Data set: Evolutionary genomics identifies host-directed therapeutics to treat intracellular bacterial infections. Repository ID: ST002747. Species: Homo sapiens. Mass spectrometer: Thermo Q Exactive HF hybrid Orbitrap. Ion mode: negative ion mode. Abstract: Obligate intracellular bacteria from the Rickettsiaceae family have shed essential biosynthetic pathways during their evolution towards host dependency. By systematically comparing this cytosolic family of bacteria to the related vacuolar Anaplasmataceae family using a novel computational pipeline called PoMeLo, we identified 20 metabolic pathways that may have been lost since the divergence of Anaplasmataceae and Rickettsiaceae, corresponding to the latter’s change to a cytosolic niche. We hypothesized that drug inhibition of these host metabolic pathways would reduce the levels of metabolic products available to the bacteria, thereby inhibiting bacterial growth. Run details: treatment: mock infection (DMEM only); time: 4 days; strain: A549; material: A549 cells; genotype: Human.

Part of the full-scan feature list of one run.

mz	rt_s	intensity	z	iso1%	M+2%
193.0651	496	1.3e5	-	-	-
127.0011	496	1.2e5	-	-	-
357.1046	496	6.9e5	1	16	-
185.0066	496	1.8e5	-	-	-
311.0984	496	1.4e5	-	-	-
423.0911	497	6.2e5	1	14	18
171.0774	497	4.7e5	1	8	4
267.0987	497	3.9e5	1	13	-
90.9881	497	2.6e5	-	-	-
230.9442	497	2.2e5	-	-	-
401.0602	497	1.7e5	-	-	-
244.9597	497	1.5e5	-	-	-
168.9438	497	1.1e5	-	-	-
138.9706	497	7.1e5	-	-	-
91.0195	498	2.6e5	-	-	-
94.9808	498	1.2e5	-	-	-
247.0393	498	1.1e5	-	-	-
222.9778	498	1.1e6	-	-	-
190.9515	498	1.4e5	-	-	-
251.9131	498	1.2e5	-	-	-
78.9590	499	1.4e6	-	-	-
126.9049	499	7.8e5	-	-	-
178.9725	499	4.0e5	-	-	-
208.9621	499	3.5e5	-	-	-
112.0403	499	2.8e5	1	6	-
146.9618	499	1.1e5	-	-	-
210.9100	499	1.0e5	-	-	-
190.0179	499	4.0e5	-	-	-
302.0104	499	3.6e5	-	-	-
221.0601	499	1.1e5	-	-	-
256.9907	500	1.4e5	-	-	-
159.0774	501	1.3e6	1	5	-
179.0296	501	8.8e5	1	5	-
309.1092	501	8.4e5	-	-	-
421.1019	501	2.0e5	1	20	-
199.0160	501	1.5e5	-	-	-
311.0082	501	1.3e5	-	-	-
368.0592	501	1.2e5	-	-	-
178.0330	501	1.1e5	-	-	-
355.0753	501	1.0e6	1	12	8
360.0872	501	6.3e5	1	12	-
245.0213	501	2.9e5	1	7	-
334.0715	501	1.2e5	-	-	-
295.0935	501	7.3e5	1	14	-
296.9925	501	1.4e5	-	-	-
407.0862	501	1.2e5	-	-	-
80.9749	502	4.8e5	-	-	-
275.0109	502	3.4e5	-	-	-
381.1449	502	2.0e5	1	17	-
310.1124	502	1.4e5	-	-	-
173.0931	502	1.3e5	-	-	-
178.0371	502	9.9e5	-	-	-
315.0963	502	2.8e5	1	15	-
176.9894	502	2.7e5	-	-	-
236.0775	502	2.4e5	-	-	-
271.9564	502	1.6e5	-	-	-
177.0432	502	1.2e5	-	-	-
61.9882	503	9.4e5	-	-	-
240.0295	503	3.2e5	1	6	-
305.0449	503	1.3e5	-	-	-
239.0805	503	1.0e5	-	-	-
177.0254	503	1.0e5	-	-	-
219.9549	503	4.0e5	-	-	-
179.0560	503	2.2e5	-	-	-
215.0327	503	1.6e5	-	-	-
115.0036	504	6.2e5	1	5	-
91.0202	504	2.3e5	-	-	-
359.1937	504	2.1e5	-	-	-
395.1701	504	1.1e5	-	-	-
267.0986	504	3.1e5	1	17	-
61.9882	505	8.1e5	-	-	-
494.1282	505	5.3e5	1	21	65
211.0012	505	2.7e5	-	-	-
560.1770	505	1.7e5	1	27	-
248.0709	505	1.3e5	-	-	-
332.1464	505	1.3e5	-	-	-
445.1312	505	1.1e6	1	15	5
480.1125	505	3.8e5	1	17	-
516.1571	505	3.3e5	1	21	-
302.1357	505	1.5e5	-	-	-
382.1356	505	1.5e5	1	12	-
244.1302	506	1.4e6	1	10	-
133.0437	506	1.2e5	-	-	-
262.0866	506	1.3e5	-	-	-
280.1069	506	1.3e5	-	-	-
91.0202	507	2.3e5	-	-	-
241.0116	507	2.0e5	-	-	-
290.0882	507	2.3e5	1	15	-
160.0614	507	1.9e5	-	-	-
326.0648	507	1.8e5	1	14	39
377.0856	507	1.7e5	1	14	30
387.1151	507	1.2e5	-	-	-
196.0284	507	2.6e5	-	-	-
321.0493	507	1.1e5	1	16	-
315.1674	508	1.1e5	-	-	-
308.1252	508	4.7e5	1	14	-
78.9590	508	4.6e5	-	-	-
189.0880	509	7.8e5	1	7	-
277.0695	509	6.0e5	1	8	34
241.0929	509	2.1e5	-	-	-
196.8943	509	1.6e5	-	-	-
243.0986	509	1.2e6	1	11	-
243.0275	509	2.4e5	-	-	-
232.9442	509	1.1e5	-	-	-
164.8360	510	3.7e5	-	-	-
258.9158	510	1.4e5	-	-	-
180.8996	510	1.0e5	-	-	-
160.8420	510	1.2e6	1	3	94
216.9284	511	2.1e5	-	-	-
91.0205	511	1.6e5	-	-	-
193.0353	512	1.0e6	1	7	-
126.9049	512	7.3e5	-	-	-
164.0387	512	4.8e5	-	-	-
318.0191	512	2.6e5	1	13	17
121.0294	512	1.6e5	-	-	-
230.0475	512	1.3e5	-	-	-
308.0639	512	1.2e5	-	-	-
171.0826	513	1.1e6	-	-	-
240.0763	513	6.8e5	1	6	6
270.0658	513	5.7e5	1	7	-
292.0478	513	3.6e5	-	-	-
208.0656	513	2.9e5	-	-	-
194.9464	513	2.5e5	-	-	-
345.1853	513	2.0e5	-	-	-
221.9028	513	1.7e5	-	-	-
171.0775	513	1.6e5	-	-	-
367.1671	513	1.6e5	-	-	-
359.0226	513	1.5e5	-	-	-
167.0574	513	1.3e5	-	-	-
366.2146	513	1.7e5	1	28	-
265.0942	513	1.6e5	-	-	-
345.1717	514	1.2e5	-	-	-
131.0763	514	7.8e5	1	17	-
127.0512	514	6.0e5	-	-	-
265.0207	514	2.5e5	-	-	-
323.1892	514	2.3e5	-	-	-
181.0288	514	1.2e5	-	-	-
318.1573	514	1.1e5	-	-	-
243.0386	515	4.3e5	-	-	-
213.0493	515	3.2e5	-	-	-
91.0193	515	2.5e5	-	-	-
304.0786	515	2.3e5	-	-	-
188.0669	515	1.3e5	-	-	-
247.0638	515	1.3e5	-	-	-
396.0876	515	1.2e5	-	-	-
313.1131	515	1.1e5	-	-	-
428.1409	515	1.2e6	1	16	-
533.2362	515	1.1e6	1	19	-
323.1757	515	9.2e5	1	10	-
318.1442	515	6.2e5	1	13	-
115.0036	515	5.7e5	-	-	-
270.0521	515	5.5e5	-	-	-
128.0352	515	5.5e5	-	-	-
528.2048	515	3.9e5	1	23	-
480.1123	515	2.8e5	-	-	-
130.0701	515	2.8e5	-	-	-
339.0867	515	2.7e5	-	-	-
244.1301	515	2.2e5	-	-	-
291.1310	515	2.2e5	-	-	-
296.0236	515	2.1e5	-	-	-
208.0518	515	1.9e5	-	-	-
148.0807	515	1.7e5	-	-	-
322.1694	515	1.6e5	-	-	-
401.1184	515	1.5e5	-	-	-
295.1562	515	1.3e5	-	-	-
501.1822	515	1.3e5	-	-	-
128.0544	515	1.1e5	-	-	-
453.0902	515	1.0e5	-	-	-
218.0806	515	8.7e5	1	7	-
132.0826	515	5.9e5	-	-	-
132.0604	515	5.3e5	-	-	-
186.0698	515	5.0e5	-	-	-
300.1874	515	4.1e5	-	-	-
233.1546	515	3.1e5	-	-	-
337.0269	515	2.1e5	1	21	-
298.8071	515	1.8e5	-	-	-
146.0591	515	1.8e5	-	-	-
262.0857	515	1.6e5	-	-	-
106.1034	515	1.5e5	-	-	-
181.0385	515	1.4e5	-	-	-
628.1862	515	1.2e5	-	-	-
289.1042	516	3.7e5	-	-	-
90.9873	516	2.6e5	-	-	-
185.0066	516	2.0e5	-	-	-
91.0061	516	1.5e5	-	-	-
506.2134	516	1.0e5	-	-	-
201.0880	516	1.3e6	1	10	-
407.1961	516	1.0e6	1	15	-
402.1647	516	2.8e5	-	-	-
352.1888	516	1.4e5	-	-	-
250.0181	516	1.3e5	-	-	-
406.1898	516	1.0e5	-	-	-
242.0799	517	1.0e6	1	7	-
354.0724	517	6.0e5	-	-	-
292.0724	517	2.8e5	-	-	-
370.0883	517	1.6e5	-	-	-
294.0695	517	1.0e5	-	-	-
110.0241	518	3.5e5	-	-	-
599.1476	518	1.2e5	-	-	-
343.9949	518	4.9e5	1	12	-
